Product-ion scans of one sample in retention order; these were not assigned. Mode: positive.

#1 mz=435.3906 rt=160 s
Peak m/z,Rel. Int.
84.0805,23
352.1917,92
362.2980,23
375.2383,515
435.3960,999

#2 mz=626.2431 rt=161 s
Peak m/z,Rel. Int.
268.3004,51
283.2520,10
283.2697,5
406.3036,48
516.2866,101
566.1594,30
609.4464,38
626.2453,999

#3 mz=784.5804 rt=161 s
Peak m/z,Rel. Int.
133.0839,10
309.2799,212
335.2880,9
649.2122,60
689.2338,37
767.2500,24
767.2911,190
767.5422,72
767.5870,14
784.5784,999

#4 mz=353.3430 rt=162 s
Peak m/z,Rel. Int.
88.1139,185
127.0826,133
140.0395,140
198.1257,222
252.1622,188
266.1805,193
308.2975,345
311.2010,139
336.3286,505
353.3416,999

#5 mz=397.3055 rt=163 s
Peak m/z,Rel. Int.
59.0659,141
216.9265,445
256.9655,173
274.9454,179
276.9196,179
277.0346,144
310.1786,190
317.0207,115
337.2908,119
397.2997,999

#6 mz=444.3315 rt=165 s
Peak m/z,Rel. Int.
57.0748,50
133.0890,67
165.0958,106
233.1884,167
279.9634,37
315.1759,525
323.9525,61
371.2314,42
427.3071,481
444.3380,999

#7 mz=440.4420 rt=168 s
Peak m/z,Rel. Int.
88.1125,267
100.1168,126
102.1305,149
171.0236,83
259.9380,34
311.1799,111
319.9905,113
320.2295,226
380.2474,999
423.2297,217

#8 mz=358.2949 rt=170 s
Peak m/z,Rel. Int.
87.0458,59
152.0607,51
228.1014,28
229.0435,28
256.9642,36
298.2729,181
341.0944,923
358.2961,999

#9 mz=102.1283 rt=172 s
Peak m/z,Rel. Int.
60.0472,251
60.0836,190
102.1286,999

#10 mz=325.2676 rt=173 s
Peak m/z,Rel. Int.
84.0860,77
88.1110,300
155.1132,105
182.1278,76
212.9194,41
242.1891,365
325.2651,999

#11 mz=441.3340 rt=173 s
Peak m/z,Rel. Int.
321.2108,123
337.0132,126
381.2285,357
383.3148,75
441.3292,999

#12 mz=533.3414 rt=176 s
Peak m/z,Rel. Int.
143.1650,24
222.0476,74
231.0944,45
275.1189,115
319.1184,36
474.3111,43
533.3478,999

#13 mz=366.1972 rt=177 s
Peak m/z,Rel. Int.
88.1121,166
279.0929,819
366.2004,999

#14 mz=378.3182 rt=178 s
Peak m/z,Rel. Int.
105.0696,330
180.0792,196
194.0942,204
256.9623,838
257.9685,799
279.0962,480
285.1733,185
300.1691,269
318.0222,220
378.3212,999

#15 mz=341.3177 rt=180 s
Peak m/z,Rel. Int.
59.0631,345
88.1115,119
152.0635,176
165.0661,388
166.0743,123
212.1028,268
247.0479,200
259.0818,204
323.2269,999
341.3138,117

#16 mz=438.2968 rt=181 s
Peak m/z,Rel. Int.
113.0011,222
169.0261,723
239.1468,108
351.2044,521
421.2442,143
421.2693,999
421.2895,642

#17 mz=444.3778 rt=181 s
Peak m/z,Rel. Int.
59.0637,98
133.0807,98
185.1199,75
310.2060,247
315.1823,563
324.2296,485
427.2999,393
427.3234,76
427.3874,277
444.3806,999

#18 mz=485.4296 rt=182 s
Peak m/z,Rel. Int.
59.0596,50
100.1144,194
203.0662,13
323.2146,33
323.2266,83
324.2267,302
425.2382,76
425.2717,57
485.4319,999

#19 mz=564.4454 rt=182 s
Peak m/z,Rel. Int.
309.2776,987
324.2192,34
482.2276,86
547.4163,348
564.4484,999

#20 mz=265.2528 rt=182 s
Peak m/z,Rel. Int.
145.0531,269
223.1518,999

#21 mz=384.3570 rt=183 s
Peak m/z,Rel. Int.
57.0743,93
59.0626,93
73.0284,121
121.0627,105
165.0906,132
227.1260,472
255.1209,999
260.8978,73
323.2289,225
324.2276,857

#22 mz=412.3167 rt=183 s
Peak m/z,Rel. Int.
89.0590,49
100.1149,190
275.2594,999
325.2888,111
351.3076,77
352.2957,116
352.3176,383
395.3559,82

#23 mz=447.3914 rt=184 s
Peak m/z,Rel. Int.
123.1149,234
308.2585,92
310.2175,278
327.2199,999
374.2930,204
374.3185,764

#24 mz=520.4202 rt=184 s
Peak m/z,Rel. Int.
100.1086,113
309.2780,999
476.3799,92
503.3821,221

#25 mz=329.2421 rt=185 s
Peak m/z,Rel. Int.
80.9776,17
98.9857,453
174.9912,218
176.9888,85
251.0005,97
252.9973,195
312.1689,50
329.2435,999

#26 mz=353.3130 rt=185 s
Peak m/z,Rel. Int.
59.0620,59
59.0711,13
353.3153,999

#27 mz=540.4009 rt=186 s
Peak m/z,Rel. Int.
88.0771,32
88.1136,306
281.0508,11
372.9656,13
420.2279,14
444.2799,43
480.2050,94
540.4026,999

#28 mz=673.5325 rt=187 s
Peak m/z,Rel. Int.
329.2415,999
367.2823,212
389.2656,59
613.5026,52
673.5338,624

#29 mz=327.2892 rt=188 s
Peak m/z,Rel. Int.
57.0747,31
71.0902,26
98.9844,167
152.0652,25
153.0698,22
174.9905,117
251.0006,69
251.0412,36
271.2686,17
327.2892,999

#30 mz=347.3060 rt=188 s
Peak m/z,Rel. Int.
98.9813,350
174.9942,114
227.0201,130
254.0051,137
255.2382,183
269.9721,141
329.2943,999
330.0068,572
347.3067,160

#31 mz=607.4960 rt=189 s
Peak m/z,Rel. Int.
217.1049,39
323.2226,999
341.2415,37
476.2975,58
529.2120,61
547.2438,78
559.3782,63
607.5013,873

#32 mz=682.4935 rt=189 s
Peak m/z,Rel. Int.
324.1848,130
327.2761,15
327.2900,42
338.2002,173
398.2314,22
430.2539,93
608.4604,13
664.4762,111
664.5032,77
682.4911,999

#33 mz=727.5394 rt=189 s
Peak m/z,Rel. Int.
309.2093,178
323.2260,61
383.2494,70
443.2675,190
607.4932,84
667.5168,999
727.5393,97

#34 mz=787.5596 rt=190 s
Peak m/z,Rel. Int.
309.2090,335
383.2430,86
401.2570,48
443.2629,999
475.2806,36
635.4734,38
653.4979,77
667.5130,41
727.5375,335
787.5546,892

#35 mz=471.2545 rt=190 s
Peak m/z,Rel. Int.
327.2980,58
328.2939,797
435.2913,82
436.2899,559
454.2999,354
471.2572,999

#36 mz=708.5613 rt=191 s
Peak m/z,Rel. Int.
309.2090,196
327.2932,199
328.2945,290
329.2981,224
346.3070,314
363.0683,252
364.2737,885
424.2975,163
536.4216,999
536.9153,231

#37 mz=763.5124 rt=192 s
Peak m/z,Rel. Int.
309.2121,182
383.2455,113
401.2573,77
616.1656,51
616.1849,65
635.4873,69
653.4991,170
690.4619,55
727.5420,144
763.5142,999

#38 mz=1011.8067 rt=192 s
Peak m/z,Rel. Int.
309.2120,56
653.5075,29
667.5176,896
727.5427,111
1011.8118,999

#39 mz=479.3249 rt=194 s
Peak m/z,Rel. Int.
59.0638,103
88.1133,144
89.1171,32
309.2249,6
419.2140,39
419.2467,13
477.7813,7
479.3240,999

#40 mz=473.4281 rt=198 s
Peak m/z,Rel. Int.
88.1128,192
89.0584,50
278.2236,53
315.1776,38
316.1781,38
316.1894,257
353.2496,40
413.2677,999
428.2966,168
473.4248,253

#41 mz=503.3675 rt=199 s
Peak m/z,Rel. Int.
309.2168,37
323.2231,93
323.2411,51
383.2363,120
383.2708,55
443.2284,60
443.2558,107
443.2834,45
443.3012,164
503.3702,999

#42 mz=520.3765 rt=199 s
Peak m/z,Rel. Int.
100.1114,261
266.1553,26
520.3841,999

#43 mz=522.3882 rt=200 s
Peak m/z,Rel. Int.
60.0829,52
102.1285,961
132.1388,315
435.2815,120
522.3870,999

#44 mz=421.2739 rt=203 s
Peak m/z,Rel. Int.
113.0009,162
169.0263,659
198.9612,35
256.9637,74
257.0021,231
300.9904,52
338.9654,154
421.2700,999

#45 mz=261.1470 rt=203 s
Peak m/z,Rel. Int.
98.9741,999
142.0372,598

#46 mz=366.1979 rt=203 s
Peak m/z,Rel. Int.
88.1132,67
88.1194,135
102.1297,48
279.0947,999

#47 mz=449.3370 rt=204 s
Peak m/z,Rel. Int.
59.0632,298
449.3364,999

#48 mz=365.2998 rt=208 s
Peak m/z,Rel. Int.
156.9674,37
199.0130,42
203.0513,58
244.9137,74
264.1401,26
281.1993,23
282.1471,36
304.9758,52
305.0088,35
365.3036,999

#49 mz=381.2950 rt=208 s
Peak m/z,Rel. Int.
112.9282,53
154.9332,280
172.9427,394
214.9571,110
214.9969,329
216.9337,37
260.9576,625
277.0028,125
381.2991,999

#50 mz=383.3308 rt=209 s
Peak m/z,Rel. Int.
130.9360,147
172.9781,118
271.1531,123
278.9643,100
321.0213,97
322.9875,395
323.0082,70
323.2231,290
339.0088,110
383.3285,999

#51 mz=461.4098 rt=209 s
Peak m/z,Rel. Int.
57.0725,7
123.1211,13
280.9243,25
322.2693,27
388.3152,188
388.3398,27
401.3281,24
443.3701,48
461.4088,999

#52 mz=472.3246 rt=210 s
Peak m/z,Rel. Int.
73.0371,34
89.0625,38
121.0649,16
133.0876,26
233.1897,14
315.1831,151
413.2678,51
414.2728,27
427.3069,172
472.3288,999

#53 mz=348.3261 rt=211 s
Peak m/z,Rel. Int.
98.9844,596
113.0578,101
167.9832,61
174.9907,269
176.9911,294
235.0275,73
253.0002,299
288.0466,134
330.9985,999
348.3282,479

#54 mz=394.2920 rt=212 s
Peak m/z,Rel. Int.
100.1137,203
149.0169,186
149.0295,186
150.0291,890
151.0287,999
152.0295,219
229.9318,863
271.9716,536
377.2501,296
377.3290,178

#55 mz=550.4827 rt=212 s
Peak m/z,Rel. Int.
88.1120,73
274.1209,102
317.1024,183
318.1091,176
378.1396,48
387.2358,73
489.2301,54
490.2568,999
490.2861,54
508.2615,139

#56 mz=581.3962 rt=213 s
Peak m/z,Rel. Int.
385.3287,43
385.8277,212
443.2896,23
521.1384,76
581.3917,999

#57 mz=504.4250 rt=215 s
Peak m/z,Rel. Int.
59.0637,42
114.0956,40
149.0273,52
165.0892,67
428.3633,999
446.3783,596
469.3379,52
504.4311,501

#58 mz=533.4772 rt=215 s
Peak m/z,Rel. Int.
143.1194,273
143.1551,315
165.0910,112
231.0131,93
372.2509,67
428.3652,999
446.3687,418
446.3848,253
471.2756,75
473.2805,430

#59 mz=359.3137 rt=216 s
Peak m/z,Rel. Int.
91.0543,105
153.0706,34
238.9974,85
297.2824,95
298.9542,238
342.1025,999

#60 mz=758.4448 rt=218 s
Peak m/z,Rel. Int.
88.1112,158
184.0703,31
281.0575,10
281.0675,29
355.0677,32
758.4404,999

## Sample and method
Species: Homo sapiens
This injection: method: QTOF positive mode; material: subcutaneous adipose tissue; treatment: one hour after acute exercise
Project: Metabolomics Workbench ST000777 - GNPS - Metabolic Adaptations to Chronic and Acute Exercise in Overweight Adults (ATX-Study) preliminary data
